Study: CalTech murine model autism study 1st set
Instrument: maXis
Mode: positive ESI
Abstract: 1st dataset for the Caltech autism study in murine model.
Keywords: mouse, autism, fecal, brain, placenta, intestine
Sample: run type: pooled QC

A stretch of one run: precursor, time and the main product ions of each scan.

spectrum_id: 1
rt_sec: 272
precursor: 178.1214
Mz: [146.991, 101.000, 150.894, 115.995, 140.986, 119.049, 166.041, 116.015, 152.017, 149.129]
h: [100, 74, 71, 66, 66, 63, 60, 54, 51, 40]

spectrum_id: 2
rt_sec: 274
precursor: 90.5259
Mz: [88.024, 79.018, 87.004, 77.998, 87.943, 89.013]
h: [100, 22, 13, 8, 8, 8]

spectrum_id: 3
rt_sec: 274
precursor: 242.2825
Mz: [116.003, 193.035, 195.064, 159.003, 160.992, 203.997, 167.051, 127.973, 222.898, 141.956, 197.120, 180.982]
h: [100, 100, 97, 88, 88, 88, 76, 74, 74, 56, 44, 38]

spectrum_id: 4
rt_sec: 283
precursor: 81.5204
Mz: [79.019, 76.516]
h: [100, 41]

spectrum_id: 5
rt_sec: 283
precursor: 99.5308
Mz: [87.005, 95.009, 88.023, 96.010]
h: [100, 32, 31, 19]

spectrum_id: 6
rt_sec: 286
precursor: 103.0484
Mz: [88.023, 97.028, 79.018, 91.027]
h: [100, 37, 30, 5]

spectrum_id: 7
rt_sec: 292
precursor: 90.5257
Mz: [88.022, 87.002, 79.017, 86.021, 75.013]
h: [100, 43, 35, 11, 10]

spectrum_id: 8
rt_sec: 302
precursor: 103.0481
Mz: [88.022, 97.027, 79.018, 103.048, 88.062, 98.031, 100.022, 92.022]
h: [100, 96, 65, 12, 7, 5, 5, 3]

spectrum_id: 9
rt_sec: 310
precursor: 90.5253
Mz: [88.021, 87.002, 79.017, 90.526, 76.697]
h: [100, 23, 19, 10, 8]

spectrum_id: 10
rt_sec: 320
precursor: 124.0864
Mz: [124.086, 115.965]
h: [100, 9]

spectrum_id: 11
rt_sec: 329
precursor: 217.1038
Mz: [217.104, 129.000, 199.123, 185.086, 176.973, 130.992, 191.991, 195.015, 192.966, 151.941, 169.989, 159.008, 194.984]
h: [100, 16, 14, 12, 11, 10, 9, 9, 8, 6, 5, 4, 4]

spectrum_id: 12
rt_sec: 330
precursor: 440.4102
Mz: [440.412, 340.323, 283.263, 284.273, 341.334, 385.344, 300.280, 348.822, 397.057, 345.216, 138.027, 223.976, 301.294, 401.892, 299.959, 339.231, 123.114, 253.944, 265.062, 380.787, 438.186, 341.842]
h: [100, 42, 12, 12, 6, 5, 5, 4, 4, 4, 4, 4, 4, 4, 4, 4, 3, 3, 3, 3, 3, 3]

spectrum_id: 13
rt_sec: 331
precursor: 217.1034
Mz: [217.105, 177.022, 135.925, 195.016, 140.991, 174.956, 148.900, 212.022, 215.090, 133.925, 176.962]
h: [100, 21, 15, 12, 11, 10, 8, 7, 7, 6, 4]

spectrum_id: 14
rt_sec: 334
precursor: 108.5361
Mz: [97.513, 98.512, 96.012, 88.597, 86.505, 106.520, 86.007, 95.797, 96.358, 99.113]
h: [100, 79, 31, 15, 14, 13, 12, 6, 5, 5]

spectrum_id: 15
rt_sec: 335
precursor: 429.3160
Mz: [429.319, 159.006, 207.879, 156.998, 101.096, 310.372, 288.148, 271.132, 293.132, 311.952, 319.825, 366.175, 325.791, 261.133, 285.036, 325.875, 340.972, 80.948, 225.056, 352.854, 408.072, 365.931]
h: [100, 10, 9, 8, 8, 8, 7, 7, 7, 7, 7, 7, 6, 6, 6, 6, 6, 6, 6, 6, 6, 5]

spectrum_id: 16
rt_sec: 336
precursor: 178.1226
Mz: [178.124, 119.048, 134.010, 97.991, 98.992, 151.007, 136.933, 146.995, 149.009, 133.098, 118.060]
h: [100, 25, 18, 17, 9, 8, 8, 8, 8, 7, 7]

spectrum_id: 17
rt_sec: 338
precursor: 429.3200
Mz: [429.317, 372.900, 222.990, 414.504, 324.320, 333.368, 371.025, 98.020, 298.911, 386.419, 426.981, 84.083, 278.954, 388.941, 338.008, 400.935, 325.011, 348.912, 371.179, 282.791, 427.478, 409.279]
h: [100, 11, 9, 9, 7, 7, 7, 6, 6, 6, 5, 5, 5, 5, 5, 5, 4, 4, 4, 4, 4, 3]

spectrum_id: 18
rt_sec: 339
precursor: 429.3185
Mz: [429.318, 253.915, 294.992, 306.896, 313.852, 427.261, 237.089, 268.818, 300.966, 341.056, 422.825, 257.958, 262.184, 407.735, 292.004, 344.895, 356.840, 97.066, 266.975, 230.986, 275.040, 396.880]
h: [100, 18, 15, 15, 14, 13, 13, 13, 13, 13, 13, 12, 12, 12, 11, 11, 11, 11, 11, 10, 10, 10]

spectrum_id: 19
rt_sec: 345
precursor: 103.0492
Mz: [88.023, 97.030, 79.017, 100.031, 103.050, 97.061, 84.958, 98.882]
h: [100, 46, 39, 17, 6, 5, 4, 3]

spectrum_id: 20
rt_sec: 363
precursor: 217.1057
Mz: [217.105, 80.947, 133.928, 193.006, 194.992, 177.002, 153.937, 210.954, 151.975, 175.974, 176.949, 195.015, 152.977, 151.928, 169.944, 212.994, 154.021, 184.083]
h: [100, 17, 15, 15, 13, 11, 8, 8, 8, 8, 7, 7, 7, 6, 6, 6, 6, 6]

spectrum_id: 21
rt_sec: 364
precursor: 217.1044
Mz: [217.104, 194.937, 175.096, 212.997, 192.999, 124.070, 177.018, 133.964, 195.015, 151.977, 169.987, 192.968]
h: [100, 12, 11, 10, 10, 9, 9, 8, 8, 7, 7, 4]

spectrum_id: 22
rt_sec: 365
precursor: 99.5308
Mz: [87.004, 96.009, 97.030, 99.531, 88.505, 88.600]
h: [100, 74, 44, 42, 34, 17]

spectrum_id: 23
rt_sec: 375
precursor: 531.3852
Mz: [531.384, 220.023, 477.893, 344.987, 464.926, 250.980, 329.205, 416.234, 474.131, 482.873, 479.061, 152.999, 229.073, 466.079, 308.905, 460.889, 519.385, 492.271, 193.118, 283.858, 310.915, 359.743]
h: [100, 7, 6, 5, 5, 5, 5, 5, 5, 5, 5, 5, 5, 5, 5, 5, 5, 4, 4, 4, 4, 4]

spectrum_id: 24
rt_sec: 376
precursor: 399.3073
Mz: [399.307, 358.880, 232.922, 266.147, 397.327, 316.251, 289.874, 384.011, 150.964, 292.999, 350.956, 339.132, 137.983, 281.017, 238.069, 334.908, 152.949, 328.820, 337.215, 308.063]
h: [100, 7, 6, 5, 5, 5, 5, 5, 4, 4, 4, 4, 4, 4, 4, 3, 3, 3, 3, 2]

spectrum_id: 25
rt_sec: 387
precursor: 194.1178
Mz: [194.119, 135.045, 108.054, 169.960, 152.946, 159.010, 188.965, 82.943, 181.982]
h: [100, 30, 8, 8, 7, 6, 5, 4, 4]

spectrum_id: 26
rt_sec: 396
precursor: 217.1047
Mz: [217.105, 174.953, 184.028, 151.937, 175.127, 176.974, 135.966, 169.953, 116.000, 180.982, 194.980, 174.990, 177.017, 133.928, 126.969]
h: [100, 20, 9, 9, 9, 8, 7, 6, 6, 6, 6, 5, 5, 5, 5]

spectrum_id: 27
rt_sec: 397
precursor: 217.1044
Mz: [217.107, 194.993, 152.987, 214.003, 174.956, 192.965, 199.134, 133.916, 151.941, 134.883, 135.924]
h: [100, 12, 11, 11, 10, 10, 9, 9, 8, 7, 5]

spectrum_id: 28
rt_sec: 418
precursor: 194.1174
Mz: [194.119, 174.106, 181.986, 180.981, 183.120, 152.933, 168.947, 80.949, 159.010, 170.951]
h: [100, 15, 15, 14, 14, 12, 12, 11, 9, 7]

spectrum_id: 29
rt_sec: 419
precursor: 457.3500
Mz: [457.347, 435.865, 348.755, 384.929, 177.980, 320.974, 260.925, 140.994, 245.951, 290.144, 371.844, 433.263, 188.960, 367.848, 455.264, 400.994, 402.851, 384.346, 441.941]
h: [100, 5, 4, 4, 4, 4, 3, 3, 3, 3, 3, 3, 3, 3, 3, 3, 3, 2, 2]

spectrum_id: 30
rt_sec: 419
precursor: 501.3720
Mz: [501.376, 452.852, 187.007, 326.919, 375.005, 457.334, 191.010, 434.961, 187.943, 292.935, 257.105, 340.944, 392.784, 416.248, 138.906, 255.890, 303.100, 329.118, 399.205, 403.191, 336.832, 439.949]
h: [100, 13, 10, 9, 9, 8, 7, 7, 6, 6, 6, 6, 6, 6, 6, 5, 5, 5, 5, 5, 5, 5]

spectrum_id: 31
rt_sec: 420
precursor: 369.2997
Mz: [202.021, 270.917, 222.857, 313.082, 249.033, 209.045, 247.144, 319.119, 237.996, 191.001, 291.327, 331.052, 159.006, 291.215, 279.032]
h: [100, 79, 72, 69, 67, 64, 56, 56, 54, 49, 49, 49, 41, 41, 36]

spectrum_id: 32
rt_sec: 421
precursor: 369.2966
Mz: [369.296, 220.956, 168.041, 147.067, 335.055, 80.947, 153.022, 196.946, 275.082, 314.772, 340.907, 327.853, 280.117, 240.905, 163.153, 254.825, 270.886, 331.086]
h: [100, 11, 8, 8, 6, 6, 6, 6, 6, 6, 6, 5, 5, 4, 4, 4, 4, 3]

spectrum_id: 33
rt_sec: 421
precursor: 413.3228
Mz: [413.324, 168.987, 161.005, 237.928, 336.885, 411.189, 372.981, 184.057, 387.963, 411.075, 286.819, 298.801, 225.907, 369.275, 240.097, 282.958, 389.871, 218.922]
h: [100, 13, 13, 13, 12, 11, 11, 10, 10, 10, 9, 9, 8, 7, 7, 7, 6, 5]

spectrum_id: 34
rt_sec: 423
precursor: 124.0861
Mz: [124.087, 88.025]
h: [100, 8]

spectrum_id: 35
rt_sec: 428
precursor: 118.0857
Mz: [118.086, 117.979, 117.952, 118.016, 116.973, 116.957]
h: [100, 10, 9, 8, 6, 4]

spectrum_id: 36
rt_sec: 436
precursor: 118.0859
Mz: [118.087, 116.026]
h: [100, 12]

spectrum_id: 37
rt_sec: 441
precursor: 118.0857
Mz: [118.088, 94.010, 90.904]
h: [100, 9, 8]

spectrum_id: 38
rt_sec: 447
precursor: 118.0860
Mz: [118.085, 116.972, 118.515, 118.064]
h: [100, 18, 10, 5]

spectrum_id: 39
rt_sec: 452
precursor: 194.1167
Mz: [194.119, 135.046, 131.948, 125.055, 155.976, 137.094, 126.984, 135.025, 151.936, 133.083]
h: [100, 24, 9, 7, 7, 7, 6, 5, 5, 4]

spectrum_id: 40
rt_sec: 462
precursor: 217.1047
Mz: [217.104, 135.924, 194.986, 137.056, 156.875, 194.962, 176.956, 140.996, 133.928, 193.932]
h: [100, 49, 18, 13, 12, 12, 10, 9, 7, 5]

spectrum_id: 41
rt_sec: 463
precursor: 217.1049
Mz: [217.104, 177.108, 90.977, 194.980, 185.067, 176.083, 177.006, 189.120, 136.973, 151.938, 174.951, 168.907, 192.887, 133.928]
h: [100, 15, 11, 10, 10, 9, 8, 8, 8, 8, 7, 6, 5, 4]

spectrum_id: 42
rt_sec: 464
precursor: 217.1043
Mz: [217.104, 193.957, 193.003, 174.954, 151.942, 151.973, 137.922, 210.919, 175.995, 135.924, 190.988, 205.016, 174.100, 192.916]
h: [100, 13, 12, 12, 10, 10, 10, 10, 8, 7, 7, 6, 5, 5]

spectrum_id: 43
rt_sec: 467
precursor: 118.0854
Mz: [118.087, 80.006]
h: [100, 7]

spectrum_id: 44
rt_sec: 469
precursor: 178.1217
Mz: [178.120, 119.049, 133.957, 132.003, 137.922]
h: [100, 57, 15, 9, 9]

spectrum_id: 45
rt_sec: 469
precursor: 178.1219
Mz: [178.124, 135.924, 172.952, 119.055, 159.007, 140.984, 120.052]
h: [100, 11, 9, 8, 7, 6, 4]

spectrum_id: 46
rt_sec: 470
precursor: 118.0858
Mz: [118.085, 104.936]
h: [100, 7]

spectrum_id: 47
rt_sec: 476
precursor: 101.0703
Mz: [101.069, 85.004, 79.018, 88.019]
h: [100, 9, 8, 8]

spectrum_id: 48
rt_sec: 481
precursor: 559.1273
Mz: [559.131, 506.839, 492.891, 374.712, 376.984, 556.290, 485.328, 135.004, 511.113, 318.940, 369.871, 308.847, 304.919, 209.251, 460.702, 534.981, 292.297, 324.899, 360.874, 557.333, 184.884, 557.204]
h: [100, 7, 7, 7, 6, 6, 6, 6, 6, 5, 5, 5, 5, 4, 4, 4, 4, 4, 4, 4, 3, 3]

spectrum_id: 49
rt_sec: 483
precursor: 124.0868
Mz: [124.085, 100.028, 110.033]
h: [100, 9, 7]

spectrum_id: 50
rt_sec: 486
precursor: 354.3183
Mz: [331.305, 354.320, 313.297, 332.306, 314.303, 107.053, 352.186, 94.035, 217.052, 249.097, 313.169, 332.272, 80.950, 216.966, 331.253, 119.007, 200.870, 77.005, 265.268, 117.070, 161.989, 213.111]
h: [100, 57, 18, 14, 12, 12, 12, 11, 11, 11, 10, 10, 10, 10, 10, 10, 10, 9, 9, 8, 8, 8]

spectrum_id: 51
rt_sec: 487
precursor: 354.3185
Mz: [354.320, 331.308, 75.027, 316.119, 95.016, 184.069, 85.051, 352.278, 115.056, 177.018, 185.006, 217.013, 163.105, 128.101, 132.094, 333.289, 313.213, 218.034, 84.008, 147.079, 252.801, 311.155]
h: [100, 47, 31, 17, 16, 13, 12, 11, 11, 10, 10, 10, 9, 8, 8, 8, 8, 7, 7, 7, 7, 6]

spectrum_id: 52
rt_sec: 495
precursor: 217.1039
Mz: [217.106, 90.977, 133.927, 153.936, 189.115, 159.015, 200.993, 176.977, 135.909, 80.948]
h: [100, 16, 15, 14, 11, 10, 9, 6, 6, 4]

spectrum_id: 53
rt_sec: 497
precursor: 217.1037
Mz: [217.105, 151.938, 135.929, 176.947, 136.974, 133.928, 176.971, 215.080, 80.948, 195.026, 174.954]
h: [100, 17, 15, 15, 12, 12, 10, 8, 8, 6, 5]

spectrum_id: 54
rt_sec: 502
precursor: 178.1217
Mz: [178.124, 119.051, 159.010, 158.960, 137.901, 153.936]
h: [100, 26, 6, 5, 5, 4]

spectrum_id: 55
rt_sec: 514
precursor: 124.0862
Mz: [124.086, 82.025]
h: [100, 3]

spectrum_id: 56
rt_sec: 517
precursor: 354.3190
Mz: [354.315, 331.304, 313.295, 226.962, 139.132, 314.293, 216.921, 205.018, 222.056, 143.088, 332.829, 193.168, 80.947, 106.061, 196.044, 217.106, 143.064, 335.286, 336.073, 95.018, 145.101, 75.025]
h: [100, 48, 19, 10, 9, 9, 9, 8, 8, 8, 8, 7, 7, 7, 7, 7, 7, 6, 6, 6, 6, 5]

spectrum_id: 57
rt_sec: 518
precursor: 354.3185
Mz: [331.301, 354.320, 332.308, 113.077, 232.214, 160.033, 148.085, 323.133, 313.292, 144.034, 244.084, 295.288, 254.912, 81.070, 333.837, 75.023, 80.948, 312.275, 79.021, 164.915, 333.301, 316.115]
h: [100, 49, 21, 12, 11, 10, 10, 9, 9, 9, 9, 9, 8, 8, 8, 7, 7, 7, 7, 7, 7, 6]

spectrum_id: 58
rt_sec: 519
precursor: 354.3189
Mz: [354.315, 331.305, 121.076, 313.283, 125.109, 178.048, 332.306, 332.926, 251.003, 316.784, 101.008, 167.038, 318.114, 77.004, 80.042, 331.263, 336.047, 95.020, 152.070, 188.068, 113.075, 335.114]
h: [100, 89, 18, 18, 14, 14, 14, 13, 13, 12, 12, 12, 12, 12, 12, 11, 11, 10, 10, 10, 9, 9]

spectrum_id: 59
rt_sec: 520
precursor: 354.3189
Mz: [354.318, 331.298, 332.294, 95.014, 162.138, 316.103, 245.235, 272.859, 235.241, 223.987, 244.082, 127.094, 120.001, 310.849, 76.026, 82.934, 184.891, 276.037, 313.068, 330.861, 225.023, 333.290]
h: [100, 56, 21, 15, 14, 14, 13, 13, 12, 12, 12, 11, 11, 11, 10, 10, 10, 10, 10, 10, 9, 9]

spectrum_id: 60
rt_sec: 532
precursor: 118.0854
Mz: [118.086, 76.932]
h: [100, 5]

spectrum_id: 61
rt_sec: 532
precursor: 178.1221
Mz: [178.124, 119.048, 153.936, 112.087, 161.083, 135.931]
h: [100, 30, 16, 12, 12, 6]

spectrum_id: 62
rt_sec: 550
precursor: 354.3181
Mz: [354.320, 331.306, 332.310, 117.077, 313.216, 131.087, 313.290, 333.306, 132.974, 203.976, 133.050, 247.123, 306.867, 326.912, 107.047, 285.264, 79.020, 99.060, 147.076, 212.052, 216.920, 209.159]
h: [100, 43, 25, 11, 10, 10, 10, 9, 8, 8, 8, 8, 8, 8, 8, 7, 7, 7, 7, 7, 7, 6]

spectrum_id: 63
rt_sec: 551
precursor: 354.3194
Mz: [331.301, 354.322, 313.290, 332.305, 147.080, 77.002, 349.802, 184.889, 210.993, 347.198, 95.016, 103.057, 103.073, 190.088, 311.264, 131.089, 75.027, 234.001, 295.289, 139.076, 252.271, 226.951]
h: [100, 86, 21, 17, 12, 12, 11, 10, 9, 9, 9, 8, 8, 8, 8, 8, 7, 7, 7, 7, 7, 7]
